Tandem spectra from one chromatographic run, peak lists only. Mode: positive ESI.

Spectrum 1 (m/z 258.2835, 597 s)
256.2607 [32] 251.9473 [70] 250.9389 [67] 240.2674 [27] 234.9600 [32] 233.9368 [46] 228.9325 [55] 222.9437 [33] 210.9212 [100] 194.9483 [29] 192.9109 [34] 180.0178 [45] 167.0721 [29] 162.0074 [28] 143.9965 [34] 138.9912 [40] 84.9593 [36] 58.0653 [93]

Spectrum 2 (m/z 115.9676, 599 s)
112.9540 [26] 110.9585 [100] 108.9586 [37] 108.0111 [17] 100.0058 [34] 92.9985 [24] 92.9484 [16] 91.0012 [33] 87.0918 [32] 85.0081 [13] 74.9380 [20] 74.9311 [21] 72.0809 [33] 60.0442 [47] 59.0733 [37] 58.0651 [65] 57.9347 [41] 55.0541 [20]

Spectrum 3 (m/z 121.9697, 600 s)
121.9659 [52] 117.9585 [24] 116.9726 [27] 109.9749 [41] 108.9587 [67] 106.0341 [53] 100.9485 [23] 98.9503 [38] 97.9909 [31] 97.0285 [85] 97.0094 [19] 95.0083 [33] 80.0491 [34] 64.9279 [37] 62.9292 [100] 60.0445 [54] 57.9347 [34] 56.9646 [69]

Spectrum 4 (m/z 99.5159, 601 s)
98.0070 [4] 97.9920 [9] 97.0287 [20] 97.0097 [19] 95.0084 [2] 92.9864 [4] 89.0254 [2] 88.0229 [44] 87.0039 [2] 81.9597 [4] 79.0176 [13] 74.9747 [6] 71.9519 [7] 60.0442 [3] 59.9307 [4] 59.0605 [15] 57.9342 [5] 56.9647 [100]

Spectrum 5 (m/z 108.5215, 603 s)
107.0135 [2] 106.0148 [60] 104.0171 [3] 102.9561 [3] 98.0083 [3] 97.9913 [1] 97.0096 [100] 96.0095 [9] 95.0103 [1] 89.0015 [1] 88.0230 [5] 88.0046 [10] 87.0040 [20] 86.0065 [2] 84.9445 [1] 60.0445 [4] 57.9348 [3] 56.9648 [14]

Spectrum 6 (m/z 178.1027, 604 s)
171.9473 [56] 156.0091 [31] 154.0117 [45] 152.0223 [100] 148.9330 [25] 138.9916 [37] 136.0453 [29] 135.9270 [43] 134.0124 [64] 119.0491 [54] 117.0707 [38] 116.0010 [28] 97.9914 [72] 94.8994 [24] 91.0543 [68] 84.9596 [31] 76.9274 [34] 56.9648 [30]

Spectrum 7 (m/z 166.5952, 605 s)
164.0403 [5] 163.0298 [1] 162.0070 [12] 157.0016 [3] 146.0298 [3] 143.9969 [7] 139.9953 [1] 138.9913 [100] 136.0461 [8] 128.0188 [2] 125.9856 [4] 120.9806 [27] 118.0350 [2] 102.9702 [14] 100.0244 [3] 84.9595 [85] 82.0136 [1] 56.9652 [2]

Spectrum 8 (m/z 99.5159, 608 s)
98.0073 [9] 97.9914 [5] 97.0284 [21] 97.0093 [16] 96.0080 [3] 95.0085 [3] 92.9855 [8] 88.0229 [43] 87.0039 [4] 86.0218 [3] 81.9600 [3] 79.0180 [13] 74.9753 [7] 71.9518 [8] 60.0439 [6] 59.0606 [16] 57.9348 [5] 56.9648 [100]

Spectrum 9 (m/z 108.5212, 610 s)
107.0138 [2] 106.0153 [53] 104.0176 [2] 102.9568 [2] 98.0068 [4] 97.9914 [1] 97.0096 [100] 96.0094 [11] 90.9471 [1] 88.0229 [3] 88.0041 [16] 87.0039 [19] 86.0066 [2] 84.0031 [2] 79.0001 [2] 60.0443 [4] 57.9347 [4] 56.9650 [14]

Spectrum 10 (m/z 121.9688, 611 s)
121.9657 [82] 117.9588 [22] 116.9739 [39] 116.0021 [31] 109.9742 [41] 108.9582 [55] 106.0345 [46] 98.9503 [30] 97.9907 [48] 97.0289 [100] 95.0085 [28] 90.9474 [21] 88.0233 [57] 80.0494 [26] 64.9270 [46] 62.9291 [88] 60.0442 [73] 56.9648 [66]

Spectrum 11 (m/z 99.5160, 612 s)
98.0075 [8] 97.9912 [9] 97.0284 [20] 97.0098 [22] 95.0309 [3] 92.9858 [4] 88.0231 [39] 87.0044 [4] 81.9592 [4] 79.0180 [11] 74.9764 [5] 71.9518 [7] 60.0448 [6] 59.9301 [4] 59.0603 [21] 57.9348 [9] 56.9648 [100] 55.0545 [2]

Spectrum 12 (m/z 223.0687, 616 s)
210.9225 [32] 203.1799 [17] 200.9717 [39] 198.9966 [21] 187.9646 [36] 180.0182 [53] 179.9799 [43] 177.9564 [77] 162.0082 [39] 156.9792 [21] 155.9748 [100] 150.9778 [17] 147.1167 [22] 143.9954 [28] 138.9923 [40] 116.9719 [19] 95.0867 [20] 84.9598 [40]

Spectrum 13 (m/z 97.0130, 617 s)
97.0096 [66] 95.0677 [7] 95.0187 [5] 95.0081 [5] 94.0646 [11] 92.9856 [8] 89.9641 [5] 88.0231 [5] 87.0039 [6] 74.9754 [8] 72.0270 [7] 71.9521 [16] 69.0264 [5] 60.0441 [9] 57.9344 [16] 57.0442 [5] 56.9649 [100] 53.0386 [8]

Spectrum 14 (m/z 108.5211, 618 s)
107.0143 [2] 106.0151 [55] 104.0182 [3] 102.9565 [2] 98.0079 [3] 97.9913 [2] 97.0098 [100] 96.0093 [10] 95.0105 [2] 88.0230 [3] 88.0042 [16] 87.0043 [17] 86.0071 [1] 84.9458 [1] 74.9979 [2] 60.0447 [2] 57.9349 [4] 56.9649 [13]

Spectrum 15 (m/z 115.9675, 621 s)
112.9546 [34] 110.9584 [100] 109.0105 [23] 108.9586 [26] 100.0059 [18] 99.0062 [24] 92.9482 [25] 91.0007 [31] 87.0912 [14] 85.0063 [18] 72.0801 [45] 60.0442 [43] 59.9302 [18] 59.0729 [35] 58.0650 [35] 57.9349 [27] 56.9647 [16] 55.0542 [21]

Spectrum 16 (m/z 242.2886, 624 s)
238.9157 [10] 220.9055 [6] 210.9219 [5] 197.9901 [12] 197.0079 [4] 180.0178 [23] 179.9809 [9] 162.0068 [17] 151.9859 [10] 143.9966 [8] 138.9915 [8] 133.9753 [9] 86.1045 [4] 85.1010 [41] 84.9598 [8] 71.0854 [60] 58.0736 [5] 57.0699 [100]

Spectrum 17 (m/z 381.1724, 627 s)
379.2640 [8] 378.3125 [15] 338.3421 [100] 333.8355 [7] 321.3162 [23] 303.3030 [9] 273.1218 [6] 250.9346 [8] 239.1447 [6] 195.1217 [12] 191.1454 [10] 175.1099 [7] 151.0994 [7] 135.1145 [6] 133.0855 [8] 95.0863 [7] 89.0595 [7] 81.0698 [9]

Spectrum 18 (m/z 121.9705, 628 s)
116.9723 [52] 116.0011 [27] 111.9700 [27] 110.9954 [29] 109.9738 [48] 108.9581 [61] 106.0334 [54] 100.9476 [31] 98.9501 [60] 97.0283 [100] 95.0098 [27] 91.9637 [26] 88.0227 [27] 64.9271 [63] 62.9292 [91] 60.0440 [70] 57.9349 [40] 56.9650 [55]

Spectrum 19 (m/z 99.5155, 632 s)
98.0076 [11] 97.9915 [9] 97.0286 [18] 97.0094 [40] 93.9554 [3] 92.9856 [8] 88.0235 [44] 88.0036 [7] 87.0031 [3] 79.0181 [13] 74.9754 [6] 71.9512 [5] 60.0435 [3] 59.9308 [5] 59.0603 [22] 57.9347 [7] 57.0452 [2] 56.9649 [100]

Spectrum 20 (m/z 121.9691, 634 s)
121.9660 [67] 116.0016 [24] 111.9689 [32] 109.9752 [61] 108.9579 [31] 106.0334 [27] 100.9470 [22] 98.9500 [42] 97.9918 [24] 97.0283 [69] 97.0105 [26] 96.0452 [23] 88.0229 [22] 64.9279 [44] 62.9291 [100] 60.0446 [66] 57.9355 [26] 56.9649 [39]

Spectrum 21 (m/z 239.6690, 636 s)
228.9321 [29] 225.1447 [19] 218.1351 [100] 210.9207 [50] 204.1197 [8] 192.9107 [15] 174.8994 [21] 165.1046 [16] 156.8896 [10] 155.9744 [10] 153.0067 [28] 134.9966 [17] 129.0235 [11] 98.9752 [19] 91.0547 [10] 89.0592 [8] 71.0855 [15] 57.0700 [12]

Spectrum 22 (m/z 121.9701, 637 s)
121.9664 [64] 116.9724 [40] 110.9579 [18] 109.9746 [24] 106.0332 [21] 100.9485 [31] 98.9505 [34] 97.9916 [23] 97.0283 [30] 95.0085 [25] 91.9642 [15] 88.0231 [38] 80.0485 [34] 64.9273 [36] 62.9289 [100] 60.0445 [50] 57.9350 [16] 56.9649 [33]

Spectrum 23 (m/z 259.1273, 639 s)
256.2643 [11] 251.9472 [15] 251.9103 [12] 233.9368 [12] 233.8987 [16] 228.9299 [10] 210.9217 [24] 203.0337 [10] 201.1605 [8] 192.9100 [9] 180.0175 [32] 168.0772 [17] 167.0726 [100] 166.0665 [24] 162.0066 [17] 143.9970 [13] 133.9744 [9] 57.0705 [8]

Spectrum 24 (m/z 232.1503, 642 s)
211.0155 [16] 193.0487 [19] 188.0001 [37] 187.9618 [62] 175.0386 [37] 171.9485 [16] 169.9886 [100] 169.9496 [24] 152.0230 [52] 151.9784 [34] 151.9401 [24] 138.9911 [16] 136.0065 [18] 134.0122 [27] 133.9675 [27] 119.0865 [20] 99.9871 [17] 97.9909 [20]

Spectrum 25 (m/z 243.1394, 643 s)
238.9153 [21] 218.1353 [17] 209.1300 [100] 200.1247 [31] 197.9897 [39] 191.1194 [23] 181.9750 [14] 180.0170 [44] 179.9800 [27] 175.0013 [17] 162.0070 [38] 161.9673 [15] 151.9842 [13] 143.9974 [18] 133.9753 [27] 95.0856 [16] 85.1012 [15] 57.0705 [21]

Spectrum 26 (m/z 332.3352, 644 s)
332.3306 [100] 330.1038 [6] 329.1028 [14] 314.0771 [4] 308.9008 [16] 299.1990 [6] 276.8714 [8] 258.8641 [4] 251.9473 [4] 240.2673 [13] 236.8766 [4] 179.1087 [4] 149.1329 [3] 121.0996 [4] 119.0848 [4] 93.0696 [6] 91.0541 [9] 81.0688 [8]

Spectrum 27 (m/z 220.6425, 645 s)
218.1526 [23] 203.1792 [26] 200.9711 [42] 187.9638 [23] 177.9558 [90] 177.0714 [25] 173.9443 [21] 171.9469 [51] 155.9748 [100] 153.0080 [41] 147.1170 [46] 133.1016 [24] 119.0859 [21] 109.1014 [26] 107.0861 [28] 105.0700 [20] 98.9755 [49] 81.0698 [23]

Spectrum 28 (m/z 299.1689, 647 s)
167.0859 [30] 155.0852 [52] 143.0847 [32] 141.1270 [38] 141.0697 [52] 131.0856 [26] 131.0493 [27] 129.0693 [75] 128.0621 [45] 117.0702 [25] 115.0544 [26] 111.0804 [30] 93.0696 [37] 91.0542 [53] 83.0852 [100] 67.0541 [29] 55.0543 [85] 55.0178 [67]

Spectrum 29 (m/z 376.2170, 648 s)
335.1875 [35] 299.1658 [39] 266.1097 [36] 243.1371 [84] 239.1438 [52] 211.1481 [33] 179.0858 [31] 167.0839 [37] 155.0862 [64] 143.0861 [43] 141.0698 [51] 131.0855 [47] 129.0691 [54] 111.0802 [38] 93.0703 [35] 91.0541 [41] 83.0854 [100] 55.0543 [30]

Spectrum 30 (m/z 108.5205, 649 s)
107.0121 [3] 106.0148 [54] 104.0169 [3] 102.9563 [2] 98.9608 [1] 98.0072 [5] 97.0093 [100] 96.0090 [6] 94.0109 [2] 88.0230 [2] 88.0040 [12] 87.0038 [10] 85.0059 [1] 84.0019 [2] 57.9350 [4] 56.9644 [5]

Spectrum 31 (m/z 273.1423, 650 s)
271.1878 [50] 271.1508 [13] 270.3128 [10] 251.9476 [8] 251.9113 [7] 233.9365 [5] 229.9927 [7] 209.0441 [28] 198.1132 [6] 182.0905 [11] 181.0883 [90] 180.0812 [100] 168.0753 [6] 167.0738 [36] 136.0080 [8] 107.0734 [6] 106.0653 [12] 69.0693 [6]

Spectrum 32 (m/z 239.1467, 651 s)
237.1006 [37] 228.9321 [38] 219.0879 [29] 218.1355 [14] 210.9216 [100] 193.0741 [18] 192.9125 [33] 174.9009 [15] 156.8906 [33] 155.9741 [21] 144.9830 [15] 133.1011 [18] 131.0860 [15] 106.0655 [16] 95.0859 [13] 91.0550 [15] 89.0597 [21] 57.0697 [24]

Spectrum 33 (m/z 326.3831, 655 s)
307.2621 [20] 289.2519 [41] 282.2771 [23] 281.8990 [30] 279.9046 [57] 278.2443 [23] 271.2413 [64] 263.8916 [39] 261.8939 [100] 217.1934 [18] 191.1791 [65] 177.0093 [23] 163.1475 [39] 158.9953 [18] 119.0849 [18] 115.0749 [25] 109.1012 [23] 95.0856 [32]

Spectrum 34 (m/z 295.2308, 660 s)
277.2145 [70] 250.9399 [47] 248.0056 [40] 247.9684 [42] 179.1431 [57] 161.1327 [50] 151.1105 [57] 149.1333 [57] 147.1159 [44] 135.1183 [54] 133.1011 [42] 121.1004 [100] 109.0994 [58] 107.0875 [44] 99.0807 [87] 95.0851 [68] 81.0696 [56] 71.0851 [72]

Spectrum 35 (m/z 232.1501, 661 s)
193.0492 [55] 189.9559 [25] 188.0011 [36] 187.9624 [78] 184.9644 [30] 175.0392 [46] 169.9888 [100] 169.9522 [55] 157.0274 [30] 155.9725 [25] 152.0229 [67] 151.9782 [32] 151.9411 [48] 136.0082 [38] 133.9672 [38] 133.1010 [26] 97.9908 [45] 95.0860 [26]

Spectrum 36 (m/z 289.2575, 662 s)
287.1508 [15] 263.8879 [5] 258.8860 [6] 253.9073 [6] 237.1095 [7] 235.8960 [7] 197.0824 [6] 182.0912 [15] 181.0876 [97] 180.0809 [100] 147.1175 [5] 123.1160 [5] 121.9655 [8] 121.1009 [8] 118.9681 [5] 109.1024 [5] 106.0853 [5] 95.0857 [7]

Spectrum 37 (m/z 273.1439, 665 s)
271.3188 [3] 271.1866 [9] 271.1573 [10] 270.3152 [6] 258.1136 [2] 229.9941 [2] 209.0448 [9] 195.0907 [3] 182.0919 [14] 181.0882 [100] 180.0811 [86] 168.0774 [5] 167.0728 [39] 166.0651 [5] 159.0349 [9] 107.0733 [4] 106.0654 [11] 57.0706 [3]

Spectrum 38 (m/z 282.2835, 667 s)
282.2800 [51] 280.2616 [68] 280.0975 [41] 279.9042 [58] 279.0926 [100] 261.8946 [31] 251.9121 [54] 233.8990 [80] 228.9308 [34] 210.9216 [34] 135.1156 [38] 123.1170 [34] 121.1002 [33] 107.0854 [40] 97.1022 [40] 95.0848 [70] 81.0703 [36] 57.0696 [36]

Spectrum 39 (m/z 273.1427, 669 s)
271.3187 [2] 271.1870 [15] 271.1495 [4] 271.0853 [7] 270.3161 [9] 258.1159 [2] 209.0439 [11] 182.0920 [11] 181.0882 [89] 180.0804 [100] 168.0765 [6] 167.0730 [41] 166.0650 [5] 147.0667 [3] 129.0536 [4] 107.0727 [5] 106.0649 [14] 57.0701 [7]

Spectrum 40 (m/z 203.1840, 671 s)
177.9558 [28] 161.1324 [36] 155.9748 [35] 151.9857 [26] 148.1215 [20] 147.1166 [100] 138.9916 [36] 133.9747 [24] 133.1009 [49] 121.1017 [39] 119.0855 [44] 109.1013 [35] 107.0857 [24] 105.0701 [86] 95.0857 [29] 93.0702 [20] 84.9594 [27] 81.0693 [20]

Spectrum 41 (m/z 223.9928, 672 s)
210.9223 [12] 200.9728 [51] 188.9641 [9] 187.9643 [33] 179.9799 [11] 178.9577 [11] 177.9565 [100] 171.9687 [14] 161.9696 [12] 159.9465 [17] 156.9821 [15] 156.9745 [16] 155.9745 [91] 153.9593 [12] 141.9358 [10] 137.9635 [19] 120.9578 [9] 117.9794 [12]

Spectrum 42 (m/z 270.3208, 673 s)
267.2491 [4] 245.9563 [6] 239.9151 [6] 238.9159 [6] 221.9043 [5] 181.0880 [100] 180.0803 [89] 167.0732 [32] 166.0660 [7] 159.1172 [4] 135.1160 [6] 109.1002 [8] 107.0852 [4] 107.0730 [5] 106.0647 [11] 95.0848 [6] 81.0702 [6] 57.0702 [11]

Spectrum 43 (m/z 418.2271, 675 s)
341.1739 [5] 281.1534 [10] 239.1433 [25] 223.1116 [10] 221.1324 [4] 205.1008 [4] 199.0754 [7] 197.0966 [7] 195.0811 [4] 183.0802 [23] 179.0865 [7] 172.1413 [7] 171.1381 [100] 171.0809 [8] 157.0646 [7] 155.0853 [7] 129.0702 [5] 57.0701 [4]

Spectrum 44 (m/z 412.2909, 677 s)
412.2859 [99] 394.7461 [27] 381.2299 [100] 363.2195 [77] 195.1232 [45] 191.1818 [28] 175.1508 [30] 161.1323 [55] 159.1176 [32] 155.0117 [62] 145.0505 [25] 135.1175 [31] 133.0999 [26] 133.0850 [31] 109.1012 [39] 109.0629 [26] 89.0606 [33] 57.0692 [25]

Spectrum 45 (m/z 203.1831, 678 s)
177.9559 [100] 159.1164 [36] 155.9740 [99] 151.9858 [47] 147.1167 [89] 145.1010 [41] 138.9914 [73] 133.9734 [32] 133.1016 [60] 121.1014 [55] 120.9799 [35] 119.0854 [58] 109.1001 [32] 107.0858 [38] 105.0701 [69] 95.0856 [43] 93.0699 [36] 84.9590 [50]

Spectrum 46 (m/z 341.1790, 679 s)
339.2748 [28] 338.3446 [100] 324.2833 [33] 323.2736 [94] 310.8496 [34] 303.3040 [42] 283.2630 [57] 240.2305 [39] 219.2110 [29] 133.0866 [46] 121.1018 [39] 109.1024 [27] 107.0852 [34] 97.1017 [38] 95.0852 [28] 93.0371 [48] 83.0850 [31] 81.0695 [42]

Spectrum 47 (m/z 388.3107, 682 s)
386.3612 [4] 386.2465 [4] 385.2442 [16] 339.3445 [8] 273.1201 [3] 255.1853 [2] 254.1832 [15] 253.1799 [100] 236.1729 [8] 235.1694 [39] 233.1524 [3] 217.1588 [5] 207.1735 [3] 189.1633 [3] 175.1472 [4] 121.1011 [2] 102.0921 [2] 95.0855 [3]

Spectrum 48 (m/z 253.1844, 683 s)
251.1451 [96] 235.1691 [41] 223.1140 [100] 222.1083 [38] 213.1017 [31] 195.0828 [44] 175.1484 [34] 167.0531 [59] 159.1162 [33] 133.0998 [34] 133.0871 [44] 121.1010 [50] 119.0856 [31] 107.0854 [57] 89.0602 [37] 87.0436 [35] 69.0692 [32] 59.0492 [48]

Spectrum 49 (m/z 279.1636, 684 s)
210.0474 [9] 209.0445 [100] 194.0206 [11] 161.1325 [3] 149.1326 [3] 149.0231 [14] 147.1158 [3] 121.1015 [3] 114.0921 [4] 109.1011 [3] 97.1023 [5] 95.0852 [8] 93.0701 [3] 91.0537 [4] 83.0853 [3] 81.0694 [6] 69.0696 [5] 57.0700 [3]

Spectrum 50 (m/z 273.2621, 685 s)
271.1877 [43] 271.1512 [7] 229.9949 [6] 209.0448 [70] 194.0231 [4] 189.1627 [5] 182.0910 [13] 181.0884 [100] 180.0815 [100] 168.0759 [7] 167.0733 [51] 166.0658 [11] 163.1491 [8] 133.1011 [4] 123.1173 [6] 109.1007 [8] 107.0850 [7] 106.0641 [9]

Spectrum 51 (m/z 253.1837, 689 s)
235.1683 [69] 222.9379 [66] 213.1032 [76] 175.1475 [62] 175.1116 [58] 159.1173 [47] 149.1322 [45] 147.1153 [47] 135.1174 [49] 133.1003 [43] 133.0853 [78] 121.1014 [76] 107.0862 [75] 95.0858 [40] 89.0590 [100] 87.0447 [75] 85.0645 [44] 59.0489 [45]

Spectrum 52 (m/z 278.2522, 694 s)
219.0556 [4] 211.0485 [2] 210.0467 [8] 209.0444 [100] 201.1630 [3] 194.0212 [8] 159.1165 [3] 149.0236 [4] 147.1165 [4] 135.1159 [3] 123.1161 [4] 119.0856 [3] 109.1005 [7] 107.0849 [3] 95.0849 [5] 93.0692 [2] 81.0702 [6] 69.0704 [3]

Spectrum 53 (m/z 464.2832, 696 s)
462.3401 [23] 461.3323 [30] 370.2228 [44] 369.2211 [90] 289.1627 [47] 287.2348 [31] 285.2175 [27] 283.1747 [65] 245.1903 [37] 229.1956 [25] 219.1734 [22] 203.1799 [30] 171.1381 [100] 135.1171 [24] 133.0871 [25] 121.1022 [27] 107.0853 [21] 101.0580 [20]

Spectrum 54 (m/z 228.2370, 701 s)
184.0987 [24] 147.1172 [15] 133.1015 [16] 116.1069 [19] 109.1004 [42] 107.0850 [11] 102.0922 [45] 100.1122 [10] 97.1024 [14] 95.0855 [52] 88.0757 [100] 83.0854 [17] 81.0693 [28] 74.0590 [20] 71.0849 [11] 67.0538 [12] 57.0700 [40] 55.0540 [16]

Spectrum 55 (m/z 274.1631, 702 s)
272.2827 [4] 272.2562 [11] 271.2822 [15] 271.1870 [12] 271.1519 [7] 258.2206 [5] 210.0477 [4] 209.0448 [100] 194.0205 [9] 181.0882 [80] 180.0806 [72] 168.0768 [4] 167.0729 [29] 166.0658 [4] 109.1023 [5] 107.0724 [4] 106.0653 [10] 95.0858 [5]

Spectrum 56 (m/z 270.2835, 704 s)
195.0928 [7] 182.0940 [5] 181.0885 [78] 181.0764 [10] 180.0811 [100] 167.0723 [31] 166.0665 [5] 159.1577 [7] 159.1174 [5] 158.1539 [56] 135.1190 [5] 107.0725 [7] 106.0652 [5] 105.0699 [5] 102.0911 [5] 95.0853 [8] 89.0604 [5] 57.0695 [10]

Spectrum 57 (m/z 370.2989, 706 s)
368.4241 [5] 314.1841 [13] 313.1794 [40] 227.1276 [12] 192.1467 [10] 192.1103 [15] 191.1433 [87] 191.1067 [100] 165.0919 [4] 136.0841 [3] 135.0801 [12] 133.1020 [3] 133.0863 [6] 101.0597 [3] 89.0598 [4] 71.0853 [5] 59.0492 [4] 57.0705 [4]

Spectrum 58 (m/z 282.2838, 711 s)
280.2638 [84] 280.0968 [39] 279.0938 [76] 265.2528 [45] 247.2422 [37] 170.1538 [42] 149.1326 [36] 135.1170 [37] 128.1067 [34] 121.0998 [45] 111.1162 [31] 111.0788 [31] 100.0749 [51] 97.1012 [71] 95.0851 [39] 83.0851 [100] 81.0696 [33] 57.0702 [42]

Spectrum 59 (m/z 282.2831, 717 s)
282.2797 [100] 280.2635 [60] 280.0971 [48] 279.0930 [70] 265.2523 [49] 247.2410 [42] 135.1164 [29] 128.1070 [29] 121.1024 [39] 114.0925 [43] 111.1161 [45] 111.0810 [31] 109.1013 [48] 107.0856 [27] 97.1015 [51] 95.0860 [60] 83.0860 [37] 71.0859 [36]

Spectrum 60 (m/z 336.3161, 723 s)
319.2995 [20] 301.2883 [12] 152.0992 [6] 151.0964 [100] 135.1168 [6] 133.0856 [11] 123.1163 [8] 111.1162 [7] 109.1017 [13] 107.0702 [6] 97.1008 [9] 95.0856 [15] 89.0596 [37] 83.0853 [10] 81.0698 [9] 69.0705 [6] 57.0696 [7] 45.0340 [6]

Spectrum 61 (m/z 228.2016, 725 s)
184.0996 [15] 175.1476 [20] 165.1630 [8] 133.1011 [11] 123.1180 [8] 119.0845 [8] 110.1042 [10] 109.1015 [73] 97.1010 [32] 97.0650 [9] 95.0858 [100] 93.0694 [13] 83.0847 [35] 81.0697 [35] 79.0549 [10] 69.0699 [18] 67.0542 [18] 55.0544 [19]

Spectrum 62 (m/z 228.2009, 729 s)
226.2160 [10] 225.1966 [10] 185.1029 [10] 184.0985 [44] 133.1017 [17] 125.0965 [11] 123.1163 [18] 109.1011 [46] 100.1110 [15] 97.1019 [15] 97.0619 [12] 95.0854 [100] 83.0856 [30] 81.0700 [20] 69.0701 [14] 67.0538 [21] 60.0445 [13] 55.0542 [23]

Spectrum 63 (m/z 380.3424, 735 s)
363.3093 [12] 338.3412 [36] 321.3186 [7] 317.2825 [4] 196.1269 [6] 195.1229 [100] 177.1126 [9] 151.0970 [7] 133.0858 [25] 115.0772 [5] 111.1186 [3] 109.1012 [3] 107.0707 [3] 101.0604 [3] 97.0639 [3] 89.0599 [22] 59.0495 [4] 45.0343 [4]

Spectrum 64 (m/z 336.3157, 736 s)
321.3181 [5] 319.2870 [6] 171.1389 [7] 152.0992 [7] 151.0971 [100] 133.0866 [19] 131.0718 [5] 114.0902 [5] 111.1181 [9] 107.0701 [7] 95.0860 [6] 89.0600 [44] 87.0439 [5] 85.1013 [7] 81.0702 [6] 71.0858 [6] 57.0696 [11] 45.0340 [14]

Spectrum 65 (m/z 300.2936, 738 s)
298.2144 [13] 286.2529 [100] 283.2629 [16] 283.1764 [13] 230.1538 [14] 155.0847 [17] 149.1337 [13] 142.0748 [15] 133.0863 [39] 129.0688 [16] 115.0548 [13] 113.0590 [15] 105.0699 [14] 95.0858 [16] 89.0600 [29] 83.0856 [28] 62.0603 [84] 45.0347 [13]

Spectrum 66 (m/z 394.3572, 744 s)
197.1283 [1] 196.1269 [7] 195.1225 [100] 177.1125 [6] 151.0963 [5] 134.0907 [1] 133.0861 [18] 107.0706 [3] 89.0598 [11] 45.0339 [2]

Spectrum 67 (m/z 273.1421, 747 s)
273.1380 [100] 271.1884 [5] 258.1158 [2] 209.0437 [24] 194.0218 [3] 187.1479 [3] 182.0907 [6] 181.0881 [76] 180.0805 [78] 168.0771 [5] 167.0731 [31] 166.0642 [3] 159.1159 [4] 149.1299 [2] 119.0847 [2] 106.0651 [8] 81.0692 [2] 69.0701 [3]

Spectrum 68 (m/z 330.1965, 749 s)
210.1934 [7] 209.1899 [58] 153.1276 [1] 139.1124 [1] 124.0047 [3] 123.0113 [1] 122.0093 [36] 121.1011 [1] 119.9936 [3] 109.1017 [1] 99.0802 [2] 95.0848 [2] 90.0169 [4] 89.0245 [3] 88.0215 [100] 71.0853 [1]

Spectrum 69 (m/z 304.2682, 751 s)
302.2465 [6] 287.2559 [16] 286.2522 [100] 285.2385 [2] 284.2396 [3] 283.2068 [2] 212.2399 [5] 196.0749 [3] 189.1634 [2] 147.1176 [3] 119.0860 [3] 118.0647 [4] 113.0602 [7] 105.0718 [2] 95.0849 [5] 89.0601 [2] 81.0695 [2] 45.0337 [2]

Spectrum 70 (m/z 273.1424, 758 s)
273.1387 [100] 271.2431 [2] 271.1890 [6] 270.2757 [7] 258.1139 [2] 256.2625 [5] 209.0449 [18] 194.0177 [2] 182.0925 [5] 181.0881 [89] 180.0807 [91] 168.0771 [7] 167.0727 [25] 166.0662 [8] 158.1525 [3] 109.1002 [2] 107.0735 [4] 106.0651 [9]

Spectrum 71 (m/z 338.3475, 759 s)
336.3249 [14] 321.3174 [15] 303.3047 [16] 239.1491 [17] 217.1095 [12] 171.1391 [10] 151.0967 [100] 137.0982 [10] 125.0969 [13] 107.0713 [10] 101.0605 [54] 97.1019 [14] 89.0597 [54] 87.0423 [13] 85.0653 [17] 83.0860 [15] 71.0873 [15] 57.0700 [18]

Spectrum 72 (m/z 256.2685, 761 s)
239.1470 [18] 229.1345 [5] 213.1005 [11] 195.1203 [5] 181.0748 [9] 177.1117 [7] 167.0731 [100] 166.0649 [23] 135.1165 [6] 133.0870 [34] 130.1596 [4] 107.0681 [4] 102.0916 [6] 89.0601 [36] 88.0743 [11] 87.0436 [22] 57.0708 [8] 45.0334 [12]

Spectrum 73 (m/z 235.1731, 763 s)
235.1694 [29] 215.1423 [63] 191.1437 [100] 177.1268 [50] 175.1479 [30] 173.1327 [55] 159.1211 [46] 159.1149 [56] 151.1121 [30] 149.1327 [29] 135.1179 [30] 135.0831 [38] 127.0753 [42] 123.0795 [49] 121.1012 [63] 109.1021 [38] 109.0662 [35] 81.0695 [92]

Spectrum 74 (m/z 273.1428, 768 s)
273.1388 [100] 271.1881 [4] 270.2821 [4] 258.1155 [2] 215.1812 [2] 209.0449 [13] 195.0947 [2] 194.0198 [3] 182.0918 [6] 181.0880 [85] 180.0804 [86] 168.0787 [4] 167.0730 [32] 166.0639 [3] 133.0860 [3] 107.0738 [5] 106.0654 [8] 59.0483 [2]

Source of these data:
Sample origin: Psiadia lucida
Study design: Dereplication of metabolites from the Madagascar endemic plant Psiadia lucida using LC-MS/MS and molecular networking. Extracts made with different solvents (hexane, methanol) were analysed, with MS/MS at different collision energies.
Preparation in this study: Plant extracts in hexane or methanol; LC-MS/MS with collision energies of 20 and 40 eV; different injection volumes.
Extract: hexane extract
Study: LC-MS/MS analysis of Psiadia lucida from Madagascar
